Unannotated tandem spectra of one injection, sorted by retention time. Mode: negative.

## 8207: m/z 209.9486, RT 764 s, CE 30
strong (>30%): 61.9870 209.9486

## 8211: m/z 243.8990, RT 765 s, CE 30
strong (>30%): 61.9870 197.9061 243.8995
medium (5-30%): 215.9194
weak (<5%): 103.9195 105.9233 149.9126 151.9142

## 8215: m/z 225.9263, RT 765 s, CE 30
strong (>30%): 61.9870 225.9264

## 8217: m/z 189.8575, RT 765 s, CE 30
strong (>30%): 143.8642 161.8749
medium (5-30%): 61.9870 189.8578

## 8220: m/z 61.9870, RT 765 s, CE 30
strong (>30%): 61.9870

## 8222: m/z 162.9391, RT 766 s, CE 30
strong (>30%): 61.9870
weak (<5%): 116.9196

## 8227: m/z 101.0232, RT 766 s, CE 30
strong (>30%): 59.0126 73.0283 101.0235
medium (5-30%): 58.0466

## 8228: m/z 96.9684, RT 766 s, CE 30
strong (>30%): 78.9578
medium (5-30%): 96.9684
weak (<5%): 79.9559

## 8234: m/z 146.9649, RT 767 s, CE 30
strong (>30%): 61.9870

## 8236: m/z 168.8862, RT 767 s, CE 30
strong (>30%): 122.8931
medium (5-30%): 61.9871

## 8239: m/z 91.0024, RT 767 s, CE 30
strong (>30%): 59.5283

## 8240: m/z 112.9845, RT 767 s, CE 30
strong (>30%): 68.2582 68.9944 69.4689 79.9195 80.5173 94.0248

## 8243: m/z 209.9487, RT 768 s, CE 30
strong (>30%): 61.9870 209.9487

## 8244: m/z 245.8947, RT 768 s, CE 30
strong (>30%): 61.9870 199.9014 245.8948

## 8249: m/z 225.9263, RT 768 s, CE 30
strong (>30%): 61.9870 225.9264

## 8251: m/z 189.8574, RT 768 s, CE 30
strong (>30%): 143.8642 161.8749
medium (5-30%): 61.9870 189.8576

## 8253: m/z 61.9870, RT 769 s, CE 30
strong (>30%): 61.9870

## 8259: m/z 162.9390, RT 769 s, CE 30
strong (>30%): 61.9870
weak (<5%): 116.9197

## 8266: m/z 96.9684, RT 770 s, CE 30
strong (>30%): 78.9578
medium (5-30%): 96.9683
weak (<5%): 91.0903

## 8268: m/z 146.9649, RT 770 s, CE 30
strong (>30%): 61.9870

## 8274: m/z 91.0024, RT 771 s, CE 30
strong (>30%): 50.6557 55.6419 64.9076

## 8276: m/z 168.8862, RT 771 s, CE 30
strong (>30%): 122.8930
medium (5-30%): 61.9870

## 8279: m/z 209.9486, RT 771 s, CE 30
strong (>30%): 61.9870 209.9488

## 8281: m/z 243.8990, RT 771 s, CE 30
strong (>30%): 61.9870 197.9060 243.8993
weak (<5%): 103.9191 151.9145 215.9204

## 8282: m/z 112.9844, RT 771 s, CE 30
strong (>30%): 50.3429 52.3337 58.2870 62.7649 68.9946 83.4932 89.7467 98.3388

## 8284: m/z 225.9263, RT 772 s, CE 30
strong (>30%): 61.9870 225.9265

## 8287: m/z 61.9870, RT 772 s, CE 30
strong (>30%): 61.9870

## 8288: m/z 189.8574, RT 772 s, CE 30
strong (>30%): 143.8642 161.8749
medium (5-30%): 61.9870 189.8576

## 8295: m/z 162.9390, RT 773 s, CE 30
strong (>30%): 61.9870

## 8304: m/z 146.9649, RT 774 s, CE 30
strong (>30%): 61.9870

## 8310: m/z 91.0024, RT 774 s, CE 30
strong (>30%): 52.0658 52.0792 53.9703 53.9795 57.9103 61.0194 65.9800 71.0914 72.0399

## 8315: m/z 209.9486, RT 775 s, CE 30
strong (>30%): 61.9870 209.9487

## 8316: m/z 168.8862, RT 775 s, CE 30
strong (>30%): 122.8931
medium (5-30%): 61.9870

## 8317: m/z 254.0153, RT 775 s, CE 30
strong (>30%): 61.9870
weak (<5%): 55.0486 77.8527 88.2082

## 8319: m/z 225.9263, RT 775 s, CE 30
strong (>30%): 61.9870 225.9264

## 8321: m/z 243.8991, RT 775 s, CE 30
strong (>30%): 61.9870 197.9060 243.8992
weak (<5%): 151.9140 215.9199

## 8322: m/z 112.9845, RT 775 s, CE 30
strong (>30%): 61.2155 62.5212 68.9946 70.2455 71.4460 73.2651

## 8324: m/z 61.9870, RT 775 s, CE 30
strong (>30%): 61.9870

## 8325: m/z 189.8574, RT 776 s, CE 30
strong (>30%): 143.8642 161.8749
medium (5-30%): 61.9870 189.8575

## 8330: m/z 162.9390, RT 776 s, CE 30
strong (>30%): 61.9870
weak (<5%): 116.9199

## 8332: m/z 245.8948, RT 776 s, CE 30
strong (>30%): 61.9870 199.9014 245.8948

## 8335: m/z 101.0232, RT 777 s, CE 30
strong (>30%): 59.0124 73.0283 101.0230
medium (5-30%): 69.9973

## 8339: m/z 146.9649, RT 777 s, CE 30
strong (>30%): 61.9870

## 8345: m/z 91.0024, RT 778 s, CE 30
strong (>30%): 58.6528 59.0233 62.8558 75.0753 88.8316

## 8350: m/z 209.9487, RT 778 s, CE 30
strong (>30%): 61.9870 209.9486

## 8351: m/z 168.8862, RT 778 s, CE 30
strong (>30%): 122.8931
medium (5-30%): 61.9870

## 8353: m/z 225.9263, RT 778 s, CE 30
strong (>30%): 61.9870 225.9264

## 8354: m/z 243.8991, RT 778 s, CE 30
strong (>30%): 61.9870 197.9061 243.8993
weak (<5%): 151.9132 215.9208

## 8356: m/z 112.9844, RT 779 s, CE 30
strong (>30%): 56.2888 59.9116 60.4514 68.9945 87.0448 98.4556

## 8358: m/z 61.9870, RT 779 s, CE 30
strong (>30%): 61.9870

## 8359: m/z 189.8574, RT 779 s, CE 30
strong (>30%): 143.8643 161.8749
medium (5-30%): 61.9871 189.8578

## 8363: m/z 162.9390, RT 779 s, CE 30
strong (>30%): 61.9870

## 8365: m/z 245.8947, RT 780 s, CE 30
strong (>30%): 61.9870 199.9014 245.8949
medium (5-30%): 214.8960

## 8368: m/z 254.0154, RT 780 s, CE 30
strong (>30%): 61.9870
medium (5-30%): 217.8502
weak (<5%): 92.2185 95.7708

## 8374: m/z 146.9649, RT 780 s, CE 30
strong (>30%): 61.9870

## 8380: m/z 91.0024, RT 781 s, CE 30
strong (>30%): 61.6580 73.7742

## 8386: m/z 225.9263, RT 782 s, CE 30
strong (>30%): 61.9870 225.9264

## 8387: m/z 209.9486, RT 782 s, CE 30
strong (>30%): 61.9870 209.9487

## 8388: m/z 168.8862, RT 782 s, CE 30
strong (>30%): 122.8931
medium (5-30%): 61.9870

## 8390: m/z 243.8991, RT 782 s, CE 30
strong (>30%): 61.9870 197.9059 243.8994
weak (<5%): 103.9190 151.9135 215.9199

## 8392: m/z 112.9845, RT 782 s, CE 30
strong (>30%): 50.0260 75.4048 89.3755 103.3085

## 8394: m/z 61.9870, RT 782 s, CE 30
strong (>30%): 61.9870

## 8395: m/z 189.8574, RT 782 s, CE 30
strong (>30%): 143.8642 161.8749
medium (5-30%): 61.9870 189.8575

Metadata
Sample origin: Arabidopsis thaliana
MS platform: Thermo Q Exactive HF hybrid Orbitrap
Preparation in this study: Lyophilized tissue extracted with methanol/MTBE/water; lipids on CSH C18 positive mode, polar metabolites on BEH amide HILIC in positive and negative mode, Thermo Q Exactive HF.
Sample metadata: material: plant tissue; method: HILIC amide, negative mode
Study: Arabidopsis Nit1 knockout metabolomics
